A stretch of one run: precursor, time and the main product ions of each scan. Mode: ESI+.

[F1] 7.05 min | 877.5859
154.127:43 182.095:43 337.123:38 445.328:39 481.370:52 873.500:41 875.493:52 875.553:96 875.586:71 877.584:999

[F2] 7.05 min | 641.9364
102.922:54 170.119:92 245.154:59 371.277:64 436.330:65 437.326:79 455.359:62 639.420:148 640.416:62 641.934:999

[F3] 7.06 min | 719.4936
121.099:145 184.073:177 202.932:147 375.173:147 402.230:142 417.216:154 477.331:191 715.457:175 717.474:539 719.490:999

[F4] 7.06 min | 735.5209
145.097:113 227.123:115 321.233:152 402.232:126 406.226:99 437.218:112 547.361:104 732.480:117 733.468:308 735.519:999

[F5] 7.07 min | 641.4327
127.113:49 345.199:57 606.398:76 618.380:52 638.400:50 638.435:50 639.424:99 639.496:52 639.516:63 641.433:999

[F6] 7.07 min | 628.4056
115.073:60 117.093:72 135.113:58 189.162:62 333.178:59 447.298:86 505.333:55 625.422:95 626.397:83 628.406:999

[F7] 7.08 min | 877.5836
153.091:73 267.117:79 365.139:65 459.320:71 541.306:68 550.314:77 874.551:81 874.589:99 875.561:136 877.581:999

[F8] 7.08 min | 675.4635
131.085:142 161.127:135 184.070:118 401.223:160 419.234:115 641.420:123 641.925:233 673.454:230 673.531:129 675.464:999

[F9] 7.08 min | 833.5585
147.117:60 161.094:33 184.072:41 367.214:36 401.223:38 421.296:42 437.204:37 830.490:33 831.498:46 833.555:999

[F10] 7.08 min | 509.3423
110.100:122 113.911:118 119.085:200 123.046:126 166.058:124 275.104:268 313.258:157 495.345:126 507.379:183 509.339:999

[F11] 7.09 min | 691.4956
111.083:88 135.112:84 184.070:88 407.240:70 417.225:68 418.250:72 688.457:73 689.464:278 689.533:82 691.491:999

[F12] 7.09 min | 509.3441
169.916:94 170.999:89 197.077:195 198.086:91 313.271:165 359.253:97 392.282:85 507.321:130 507.375:176 509.344:999

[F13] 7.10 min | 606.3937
161.099:67 211.089:107 291.202:81 365.133:61 397.304:84 603.430:122 603.511:67 604.400:262 604.429:160 606.396:999

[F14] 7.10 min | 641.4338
197.078:29 198.083:27 317.168:27 493.358:31 606.389:57 606.899:64 638.419:35 639.424:99 639.452:84 641.434:999

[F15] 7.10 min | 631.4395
125.095:132 213.116:137 345.186:132 505.324:157 621.414:154 628.409:191 629.402:202 629.415:135 629.428:304 631.434:999

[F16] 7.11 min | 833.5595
184.072:108 291.193:107 345.206:94 349.207:108 435.309:111 495.339:103 639.500:84 831.523:114 831.571:94 833.553:999

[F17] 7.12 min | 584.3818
137.141:58 256.713:51 289.175:63 365.137:56 529.431:48 567.405:54 581.401:106 582.375:80 582.450:82 584.381:999

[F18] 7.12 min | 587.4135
147.116:47 291.162:63 315.154:50 421.258:47 584.379:173 584.448:62 584.880:114 585.382:186 585.431:97 587.411:999

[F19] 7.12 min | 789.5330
184.065:258 184.083:127 507.301:95 659.400:92 785.554:168 786.055:350 786.548:168 787.061:160 787.515:164 789.533:999

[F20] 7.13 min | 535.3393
149.093:151 211.093:119 249.105:117 263.170:151 331.309:131 475.318:283 532.374:177 533.375:227 533.435:177 535.340:999

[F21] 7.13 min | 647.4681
253.192:179 281.135:233 291.155:182 345.204:244 365.150:179 463.308:247 562.366:190 645.381:221 645.420:426 647.461:999

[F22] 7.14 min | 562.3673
233.112:88 251.134:51 261.146:85 359.217:67 419.278:59 524.806:51 559.414:729 560.416:387 560.493:60 562.369:999

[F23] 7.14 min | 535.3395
181.085:125 233.117:166 250.110:127 270.877:143 277.136:157 393.294:125 479.371:130 532.361:157 533.366:284 535.345:999

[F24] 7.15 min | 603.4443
200.148:146 201.127:168 246.144:181 256.135:166 275.155:158 317.173:191 490.238:174 542.338:216 601.410:264 603.444:999

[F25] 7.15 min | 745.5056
193.152:96 257.127:99 359.213:93 415.269:93 601.368:94 742.494:158 743.452:122 743.461:93 743.501:117 745.507:999

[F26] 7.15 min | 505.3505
97.065:231 154.127:203 197.079:307 215.077:223 253.102:310 313.267:553 485.313:243 503.318:466 503.349:235 505.349:999

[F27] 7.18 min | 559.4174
128.115:77 233.080:98 233.108:110 261.144:166 301.211:245 302.219:94 313.276:101 557.317:110 557.389:109 559.414:999

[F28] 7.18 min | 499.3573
97.062:122 122.062:126 145.104:140 165.096:128 201.087:133 225.130:126 321.320:187 496.370:225 497.366:214 499.359:999

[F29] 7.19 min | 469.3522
109.068:726 119.087:429 123.048:421 181.106:476 225.101:421 466.308:609 466.823:523 467.318:999 467.821:671 469.356:656

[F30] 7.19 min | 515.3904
151.108:48 191.069:49 202.121:77 257.245:55 334.248:50 414.937:52 456.308:52 461.322:48 513.350:97 515.391:999

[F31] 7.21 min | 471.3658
83.079:50 128.976:37 163.148:37 247.172:37 340.830:45 349.267:39 416.234:41 451.325:37 469.322:61 471.364:999

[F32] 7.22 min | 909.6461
173.127:70 201.086:65 283.024:50 385.232:57 421.256:50 521.343:90 567.375:74 905.621:70 907.578:103 909.646:999

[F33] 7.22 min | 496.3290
171.095:111 243.117:127 313.268:174 457.332:180 458.322:153 481.337:114 494.329:100 494.361:98 494.403:98 496.329:999

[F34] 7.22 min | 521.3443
209.078:429 211.093:187 265.105:176 267.119:173 313.274:337 385.239:114 518.354:114 519.317:104 519.359:176 521.344:999

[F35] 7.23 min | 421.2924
122.108:113 128.059:115 145.109:130 177.157:125 223.171:125 321.137:140 335.310:135 353.184:122 405.284:135 421.292:999

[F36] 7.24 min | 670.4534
165.168:40 221.120:46 401.226:82 469.311:42 571.383:42 667.433:222 668.467:64 668.495:44 668.923:55 670.454:999

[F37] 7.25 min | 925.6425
211.097:227 523.361:999 524.362:422 525.378:138 526.362:178 789.991:118 922.000:355 922.629:108 923.023:154 925.641:899

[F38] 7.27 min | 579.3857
239.135:46 267.116:79 298.252:47 321.181:61 323.152:57 562.430:52 576.388:50 577.406:153 577.519:49 579.387:999

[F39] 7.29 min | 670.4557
227.127:61 345.202:52 401.224:59 402.222:51 605.425:52 667.444:96 667.502:77 668.462:56 668.504:69 670.453:999

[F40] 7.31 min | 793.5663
105.070:34 111.043:30 149.139:27 209.130:30 361.175:30 449.323:28 523.356:26 791.492:49 791.538:32 793.565:999

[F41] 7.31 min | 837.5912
184.074:85 337.105:84 365.144:92 379.203:95 523.358:165 579.327:98 721.465:90 834.554:110 835.551:178 837.592:999

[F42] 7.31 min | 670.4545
401.223:57 415.235:45 427.353:53 483.365:39 667.447:152 667.505:41 667.549:46 668.462:81 668.542:49 670.457:999

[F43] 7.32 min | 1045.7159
233.075:355 523.362:438 524.355:198 545.345:999 546.345:272 547.365:260 549.372:667 550.376:191 551.391:236 1043.631:283

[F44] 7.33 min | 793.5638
97.104:63 151.115:39 165.097:44 184.077:57 190.010:43 251.165:49 569.347:38 790.585:39 791.529:131 793.564:999

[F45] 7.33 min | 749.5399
267.163:37 293.206:36 377.291:38 419.246:44 431.270:38 505.355:37 685.442:36 747.497:43 747.507:77 749.538:999

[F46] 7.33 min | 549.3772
119.092:130 199.174:121 234.116:116 238.147:112 267.137:139 341.298:118 349.294:121 485.255:127 547.355:440 549.372:999

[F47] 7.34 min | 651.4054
208.893:333 209.089:420 211.095:529 217.162:360 395.171:999 463.297:579 465.363:333 506.353:355 634.468:447 649.448:955

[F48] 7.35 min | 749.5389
45.051:31 223.113:32 349.268:33 351.181:44 385.234:34 399.217:32 505.359:33 746.477:35 747.494:38 749.537:999

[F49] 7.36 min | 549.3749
167.037:102 185.124:102 204.130:100 215.086:123 237.150:100 267.119:112 516.365:104 547.366:478 547.430:122 549.379:999

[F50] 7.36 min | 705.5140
221.079:13 233.082:14 307.148:19 405.236:16 447.224:20 465.319:15 641.505:15 702.507:17 703.461:54 705.512:999

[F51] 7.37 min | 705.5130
129.984:16 179.101:19 377.229:22 437.428:18 457.321:15 498.066:15 596.112:15 702.429:15 703.458:31 705.512:999

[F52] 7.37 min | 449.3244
149.101:95 157.104:161 159.090:85 159.112:85 207.095:77 227.096:87 229.005:82 429.331:87 444.703:80 449.325:999

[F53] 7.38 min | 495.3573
89.968:464 105.076:500 133.099:508 189.093:447 267.154:456 269.165:456 298.765:464 416.970:456 481.738:500 493.357:999

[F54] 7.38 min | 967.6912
187.148:36 449.324:101 450.325:67 455.348:42 495.369:40 533.390:56 537.372:50 965.598:39 965.680:57 967.692:999

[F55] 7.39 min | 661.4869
184.071:15 229.018:13 293.220:15 305.174:21 333.167:16 389.223:16 491.337:14 498.346:14 659.460:33 661.487:999

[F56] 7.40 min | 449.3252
123.099:57 181.093:52 185.132:55 201.165:56 289.171:54 375.274:52 386.325:52 393.215:55 447.292:74 449.324:999

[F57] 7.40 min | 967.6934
131.081:56 187.149:68 191.180:51 395.325:50 449.324:182 450.331:63 451.334:69 963.622:59 964.639:57 967.692:999

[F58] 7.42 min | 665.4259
409.183:114 477.324:126 491.337:140 505.356:160 661.483:223 662.488:479 663.424:194 663.438:171 663.493:173 665.423:999

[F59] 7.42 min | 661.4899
91.057:54 333.164:54 361.233:55 409.182:106 477.318:69 491.344:87 505.351:149 571.376:56 659.446:202 661.488:999

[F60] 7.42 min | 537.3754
105.071:73 111.088:75 199.900:68 281.129:100 321.240:68 379.288:65 473.396:70 535.361:131 535.395:96 537.377:999

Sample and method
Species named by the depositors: Homo sapiens
Instrument: maXis
Preparation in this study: Swabs of laptop surface extracted and analysed by LC-MS/MS on a Bruker maXis instrument.
Study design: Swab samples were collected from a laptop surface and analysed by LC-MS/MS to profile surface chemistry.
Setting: laptop surface
Material: laptop surface swab
Title: laptop v3
Tags: Laptop
MassIVE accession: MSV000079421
